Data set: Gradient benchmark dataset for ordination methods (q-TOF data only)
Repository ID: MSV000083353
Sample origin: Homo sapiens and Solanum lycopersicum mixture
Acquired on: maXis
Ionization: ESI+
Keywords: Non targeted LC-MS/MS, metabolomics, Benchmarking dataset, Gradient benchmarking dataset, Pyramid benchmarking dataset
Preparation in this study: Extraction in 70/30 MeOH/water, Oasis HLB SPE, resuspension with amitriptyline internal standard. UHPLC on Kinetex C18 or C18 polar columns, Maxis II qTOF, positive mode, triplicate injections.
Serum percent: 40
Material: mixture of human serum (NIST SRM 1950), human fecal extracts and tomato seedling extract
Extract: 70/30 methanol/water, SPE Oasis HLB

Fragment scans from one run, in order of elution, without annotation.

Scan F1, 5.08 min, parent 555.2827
mz_values = np.array([155.0088,313.2726,98.9829,552.3183,314.2736,239.2368,546.2330,184.0716,553.3223,109.1003,95.0891,189.1638,297.1533,240.0933,175.1146,547.2260,339.2648,126.0509,317.0614,221.2311,343.1970,295.2457,413.3918,315.2271,502.3302,368.1516])
intensity_values = np.array([100,36,13,10,8,8,7,7,7,7,6,5,5,5,5,5,4,4,4,4,4,4,4,4,4,4])

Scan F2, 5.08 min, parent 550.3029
mz_values = np.array([532.3011,533.3063,184.0739,335.1748,548.2729,397.2772,534.3083,321.2610,492.3109,215.1777,159.0928,225.1666,532.1959,197.0772,504.2911,236.0934,176.0293,338.2731,514.2930,165.0901,316.9983,548.2405,192.9612,201.1643,246.9905,203.1775,437.1216,534.2170,173.1273,257.1911,468.2075,529.3106,449.1904,538.7457])
intensity_values = np.array([100,37,29,8,8,7,7,7,6,6,6,5,5,5,5,5,5,5,4,4,4,4,4,4,4,4,4,4,4,4,4,4,4,4])

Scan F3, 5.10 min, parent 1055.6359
mz_values = np.array([492.3109,493.3119,528.3300,510.3219,511.3193,339.2694,529.3405,184.0766,321.2663,494.3168,155.0620,550.3091,195.0021,530.3509,314.2762])
intensity_values = np.array([100,31,21,21,14,13,6,6,6,5,3,3,2,2,2])

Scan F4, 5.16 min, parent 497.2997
mz_values = np.array([184.0707,457.2329,473.1989,335.2623,121.0998,131.0854,337.2744,147.1197,165.0923,195.0021,261.2225,107.0859,173.1339,104.1052,439.2143,185.0779,179.0692,101.0190,124.9975,311.2576,97.0313,181.0833,161.1328,175.1425,145.0996,336.2505,109.0987,119.0840,117.0580,201.1611,123.0445,309.1793,455.1909,148.1193,105.0674,176.9932])
intensity_values = np.array([100,74,53,32,24,23,20,19,15,15,15,15,15,13,12,12,12,11,11,11,10,10,10,10,9,9,9,9,9,9,8,8,8,8,8,8])

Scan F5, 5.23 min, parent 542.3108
mz_values = np.array([483.2477,104.1056,484.2522,146.9809,337.2739,184.0726,485.2561,502.3282,473.1983,337.2047,105.1075,338.2765,439.2180])
intensity_values = np.array([100,33,27,21,17,15,5,3,3,3,3,2,2])

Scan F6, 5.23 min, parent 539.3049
mz_values = np.array([483.2484,104.1056,337.2731,146.9812,502.3280,184.0718,473.1976,337.2064,484.2549,240.1006,503.3304,537.3030,319.1959,86.0936,439.2231,474.1977,455.1850,443.2522])
intensity_values = np.array([100,34,18,17,11,10,8,7,5,4,4,4,3,3,2,2,2,2])

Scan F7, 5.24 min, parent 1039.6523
mz_values = np.array([520.3389,521.3427,184.0725,104.1055,502.3292,522.3452])
intensity_values = np.array([100,27,20,9,5,4])

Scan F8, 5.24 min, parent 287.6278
mz_values = np.array([214.9408,256.0060,184.0717,124.9972,237.9920,188.9218,240.0991,272.9934,196.9289,181.0259,274.0167,104.1052,102.0897,252.9583,86.0950,206.9329,212.9447,240.9577,149.0055,140.9845,168.9785,226.9437,142.9824,223.9972,231.9231,274.9866,233.9238,270.9606,161.0048,254.0064,157.0127,166.9976,156.9892,174.9889,255.0090,258.0073])
intensity_values = np.array([100,84,79,32,30,28,23,21,20,19,19,19,19,18,15,13,13,12,11,10,10,9,9,9,9,8,8,8,7,7,7,7,7,7,7,7])

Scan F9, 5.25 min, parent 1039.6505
mz_values = np.array([520.3390,521.3424,184.0725,104.1056,502.3282,522.3457])
intensity_values = np.array([100,25,23,11,5,4])

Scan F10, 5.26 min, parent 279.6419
mz_values = np.array([184.0729,104.1061,216.9784,190.9632,172.9511,198.9666,112.9890,124.9980,228.9798,136.9294,131.0001,154.9412,162.9456,180.9564,210.9692,149.0142,118.9174,240.0995,192.9549,166.0609,185.0763,86.0917,181.0249,86.0837,98.9863,135.9239,246.9866,217.9775,214.9599,257.1049,139.0306,244.0305,222.0235,163.0126,196.9449,240.0307])
intensity_values = np.array([100,56,44,43,33,30,25,20,19,18,16,16,16,14,12,10,8,7,6,6,6,5,5,5,4,4,4,4,4,4,3,3,3,3,3,3])

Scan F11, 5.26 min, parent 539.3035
mz_values = np.array([483.2480,104.1055,146.9813,337.2731,184.0723,502.3298,473.1978,337.2065,216.9791,439.2185,484.2595,503.3297,124.9993,338.2767,240.0980,502.2643])
intensity_values = np.array([100,40,21,16,12,8,6,5,4,4,3,3,2,2,2,2])

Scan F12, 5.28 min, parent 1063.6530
mz_values = np.array([520.3390,544.3391,184.0724,104.1057,545.3427,521.3424,542.3207,543.3212,502.3315,566.3226,526.3263,483.2415,546.3467,507.2455,522.3490,185.0755,484.2460,534.3472,527.3360,568.3419,258.1151])
intensity_values = np.array([100,99,66,36,29,24,14,7,6,6,6,6,5,4,4,4,3,3,2,2,2])

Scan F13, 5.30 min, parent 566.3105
mz_values = np.array([184.0730,507.2481,104.1048,508.2507,146.9813,124.9990,86.0927,566.3169,185.0758,361.2717,509.2545,121.0978,463.2139,176.9894,362.2738,550.3257])
intensity_values = np.array([100,47,45,17,14,7,5,5,4,4,4,3,3,3,2,2])

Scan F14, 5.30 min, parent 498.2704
mz_values = np.array([313.2731,184.0737,314.2773,144.0809,155.0109,173.0216,326.2741,98.9845,325.2728,239.2340,156.0742,337.2710,179.0732,407.1748,198.9762,145.0807,149.1314,315.2888,104.1034,217.0504,325.1571,366.3118,336.2855,150.0891,349.2393,380.2288,495.3107,180.0706,436.2711,393.2402])
intensity_values = np.array([100,57,28,19,19,13,9,9,8,6,6,5,5,5,4,4,4,4,4,4,3,3,3,3,3,3,3,3,3,3])

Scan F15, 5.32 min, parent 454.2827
mz_values = np.array([313.2727,155.0096,314.2762,98.9825,257.2465,229.0462,189.1271,109.1015,95.0874,175.1121,135.0784,282.2729,184.0708,175.1475,124.1176,199.1477,201.1654,111.1177,191.1771,161.0966,177.1580,267.1219,165.0875,255.2115,177.0954,112.1225,283.2792,315.2847,239.2336,203.1770,258.2462,213.1579,123.1159,383.3284,253.1974,283.2496])
intensity_values = np.array([100,78,27,20,18,8,7,7,6,6,6,6,6,6,5,5,5,5,5,5,5,5,4,4,4,4,4,4,4,3,3,3,3,3,3,3])

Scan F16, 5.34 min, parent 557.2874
mz_values = np.array([313.2727,239.2365,314.2768,257.2475,109.0993,95.0834,240.2399,123.1155,221.2268,191.0001,137.1305,258.2510,151.1481,109.0277,97.0998,184.0730,165.1630,315.2801])
intensity_values = np.array([100,58,19,16,11,10,9,8,6,5,4,3,3,3,3,2,2,2])

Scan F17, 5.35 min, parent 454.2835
mz_values = np.array([313.2718,314.2760,257.2475,282.2791,155.0109,95.0842,239.2373,175.1125,109.1011,123.1184,103.0725,147.1146,189.1637,98.9833,315.2769])
intensity_values = np.array([100,23,14,9,6,5,4,3,3,3,3,3,2,2,2])

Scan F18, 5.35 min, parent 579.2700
mz_values = np.array([353.2654,354.2684,249.0040,230.9937,155.0101,395.2722,341.0523,212.9792,169.0467,149.0192,481.3170])
intensity_values = np.array([100,22,11,8,6,4,4,3,3,3,2])

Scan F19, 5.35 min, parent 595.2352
mz_values = np.array([300.9925,282.9790,264.9700,313.2062,331.2179,369.2310,246.9590,357.0147,375.0272,201.0075,339.2935,535.2227,577.2404,219.0121,387.2399,182.9979,161.0073,240.9709,242.9865,332.2181,162.9922,301.9922,295.1914,258.9789,467.2097,302.9888,358.0219,578.2399,283.9809,284.9977,212.9739,173.0123,230.9816,144.9736,592.4720,296.9924])
intensity_values = np.array([100,78,48,33,29,24,19,19,19,18,16,15,12,11,10,10,9,9,9,8,8,8,8,7,7,7,7,7,6,5,5,5,5,5,5,4])

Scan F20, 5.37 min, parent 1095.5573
mz_values = np.array([539.2871,537.3001,239.2375,540.2917,538.3057,313.2763,191.0004,541.2854,240.2427,314.2740,209.0122,257.2444,127.0366,221.2298,109.0282,265.0426])
intensity_values = np.array([100,30,28,23,13,9,9,6,5,4,3,3,3,2,2,2])

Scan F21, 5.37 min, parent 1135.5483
mz_values = np.array([579.2823,353.2665,580.2831,354.2696,341.0522,581.2844,539.2917,579.2035,230.9903,313.2731,314.2738,355.2702,537.3043,597.2700,249.0004])
intensity_values = np.array([100,88,26,17,7,7,6,5,4,3,3,2,2,2,2])

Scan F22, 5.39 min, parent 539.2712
mz_values = np.array([537.3011,239.2335,313.2705,111.0460,257.2485,109.0986,191.0006,184.0703,483.2481,151.0045,209.0168,165.0947,314.2771,217.1330,109.0657,192.0016,109.0276,461.2000,193.0831,159.1176,117.0705])
intensity_values = np.array([100,14,13,10,6,6,5,5,5,5,4,4,4,3,3,3,3,3,3,3,3])

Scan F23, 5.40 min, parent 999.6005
mz_values = np.array([437.3047,235.1338,187.1468,201.1622,391.3016,481.2942,455.3164,435.2908,438.3076,189.1643,453.3028,191.1789,409.3104,203.1786,419.2953,173.1330,191.1436,393.3119,392.3033,247.1702,439.3178,236.1370,203.1400,457.3297,436.2926,185.1289,217.1549,471.3176,175.1547,202.1678,219.1428,161.1291,149.1302,373.2909,465.2903,411.3217])
intensity_values = np.array([100,52,48,43,29,29,27,26,26,23,21,19,19,17,16,14,14,13,13,12,11,9,9,9,9,9,9,9,8,7,7,7,7,7,7,7])

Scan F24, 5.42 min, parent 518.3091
mz_values = np.array([184.0724,313.2736,146.9806,459.2477,104.1058,314.2743,124.9981,257.2464,460.2523,185.0743,86.0947,337.2739,502.3366,240.1006])
intensity_values = np.array([100,44,35,21,15,8,6,5,5,4,4,3,3,2])

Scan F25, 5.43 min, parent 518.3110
mz_values = np.array([184.0727,313.2726,146.9800,459.2484,104.1050,314.2755,124.9984,86.0948,502.3322,257.2467,240.0990,258.1092,460.2503,185.0768,239.2362,95.0840])
intensity_values = np.array([100,43,39,17,17,10,6,6,4,3,3,3,2,2,2,2])

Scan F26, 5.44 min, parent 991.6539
mz_values = np.array([184.0728,496.3386,497.3473,518.3217,185.0756,991.6567,478.3331,498.3444,459.2433,104.1055])
intensity_values = np.array([100,33,12,6,5,3,2,2,2,2])

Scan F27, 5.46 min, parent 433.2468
mz_values = np.array([165.0920,373.2333,331.2239,125.0180,273.2232,175.1161,119.0852,147.1192,161.1335,148.1211,431.2756,109.0667,109.0982,118.0703,199.1503,235.1328,227.1832,163.0452,234.0198,175.0025,126.0903,129.1005,147.0810])
intensity_values = np.array([100,97,73,31,29,28,27,27,25,24,24,24,24,24,24,24,23,23,21,20,20,19,19])

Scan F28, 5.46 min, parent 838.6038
mz_values = np.array([255.2099,114.0898,161.1344,256.2144,820.6141,184.0744,261.2234,121.0946,518.3222,257.2230,145.1020,416.3456,836.6639,434.2621,821.6100,142.1257,147.1109,135.1140,695.4878,104.1044,435.2635,214.1733,391.1765,459.2463,117.0680,201.1652,297.1272,197.0870,185.0725,107.0858,200.1574,313.2823,273.2107])
intensity_values = np.array([100,38,35,28,27,23,23,22,21,20,20,17,17,17,17,16,16,16,16,15,14,13,13,12,12,12,12,11,11,11,10,10,10])

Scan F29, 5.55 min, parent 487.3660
mz_values = np.array([313.2741,314.2722,155.0142,109.1023,173.0191,175.0279,196.0536,149.0907,449.1838,150.9815,104.1093,123.1170,211.0899,243.1936,357.2569,169.1062,395.2732,98.9836,181.0865])
intensity_values = np.array([100,28,18,10,10,9,9,9,8,8,7,7,7,7,7,7,7,7,7])

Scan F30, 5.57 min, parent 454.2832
mz_values = np.array([313.2730,282.2781,314.2767,283.2818,155.0100,239.2367,315.2793,98.9834,109.0994,95.0840])
intensity_values = np.array([100,21,19,4,4,4,2,2,2,2])

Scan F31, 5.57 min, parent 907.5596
mz_values = np.array([313.2735,454.2922,436.2830,314.2787,455.2953,393.2390,282.2768,216.0631,437.2853,315.2821,394.2468,155.0110])
intensity_values = np.array([100,67,22,19,13,11,7,6,6,2,2,2])

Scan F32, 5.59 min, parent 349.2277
mz_values = np.array([98.9746,149.0225,116.9845,275.1525,205.0140,107.0502,288.1776,347.1809,162.9734,117.9926,285.1481,193.1124,247.1290,247.9381,327.9531,142.9813])
intensity_values = np.array([100,35,35,33,32,31,31,29,28,28,28,25,25,24,24,23])

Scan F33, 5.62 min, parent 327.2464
mz_values = np.array([95.0838,109.0993,107.0828,93.0680,105.0676,91.0512,121.0996,81.0688,267.1631,98.9750,79.0529,119.0840,135.1154,123.1160,92.0555,285.1779,96.0859,94.0731,108.0857,135.0423,77.0396,131.0830,136.1174,285.1527,149.1297,97.0630,147.1171,110.1032,109.0647,122.0993,153.0040,249.2214,107.0552,117.0646,175.1493,121.0630])
intensity_values = np.array([100,54,52,44,33,29,29,23,21,18,17,16,15,15,10,8,8,8,8,7,7,6,6,6,6,5,5,5,5,5,5,5,4,4,4,4])

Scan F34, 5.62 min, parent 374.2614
mz_values = np.array([123.0427,163.0743,124.0456,149.0628,301.1794,137.0585,147.0805,154.1220,131.0483,149.0946,229.9251,161.1312,145.0643,95.0842,121.0594,119.0825,175.0775,173.0583,135.1181,135.0760,171.0788,215.1775,177.0920,268.1674,179.1383,109.0646,163.1437,355.9567,111.0445,133.0655,109.1045,201.1622,155.0877,149.1299,256.0400,280.2990])
intensity_values = np.array([100,20,10,9,8,6,5,5,5,4,4,4,3,3,3,3,3,3,3,3,3,3,3,3,2,2,2,2,2,2,2,2,2,2,2,2])

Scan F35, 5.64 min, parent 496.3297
mz_values = np.array([184.0726,104.1055,124.9986,185.0756,313.2733,478.3289,258.1100,86.0950])
intensity_values = np.array([100,16,6,6,4,3,2,2])

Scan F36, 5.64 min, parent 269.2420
mz_values = np.array([184.0734,104.1059,190.9632,216.9795,136.9288,172.9541,198.9679,93.0680,192.9611,124.9983,180.9582,118.9164,135.1194,154.9383,162.9461,112.9895,121.0998,95.0824,228.9791,130.9972,109.1019,81.0724,107.0826,185.0751,239.9926,184.0471,105.0716,214.9623,86.0954,136.1188,123.1169,196.9522,166.0620,85.0985,217.9739,218.9944])
intensity_values = np.array([100,65,52,49,41,29,27,21,19,19,17,17,16,16,14,14,11,10,10,9,9,8,7,7,7,6,6,6,6,5,5,5,5,5,5,5])

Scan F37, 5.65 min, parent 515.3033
mz_values = np.array([459.2478,104.1055,313.2728,146.9806,478.3277,184.0732,216.9774,460.2471,415.2194,314.2778,449.1987,479.3315,198.9651,478.2591,86.0942,240.0990,334.9620])
intensity_values = np.array([100,37,28,16,10,6,4,4,3,3,3,2,2,2,2,2,2])

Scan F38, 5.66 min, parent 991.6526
mz_values = np.array([496.3392,497.3428,184.0726,104.1054,478.3289,498.3457])
intensity_values = np.array([100,24,23,10,5,4])

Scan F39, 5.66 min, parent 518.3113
mz_values = np.array([459.2477,104.1054,313.2735,460.2517,146.9806,314.2768,184.0722,478.3280,461.2544,216.9782,86.0940,415.2235,105.1089])
intensity_values = np.array([100,30,24,22,22,5,4,4,4,3,3,3,2])

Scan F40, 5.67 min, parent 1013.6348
mz_values = np.array([518.3208,459.2477,104.1052,519.3236,460.2493,496.3371,520.3279,510.3518,184.0727])
intensity_values = np.array([100,35,29,24,7,6,4,3,2])
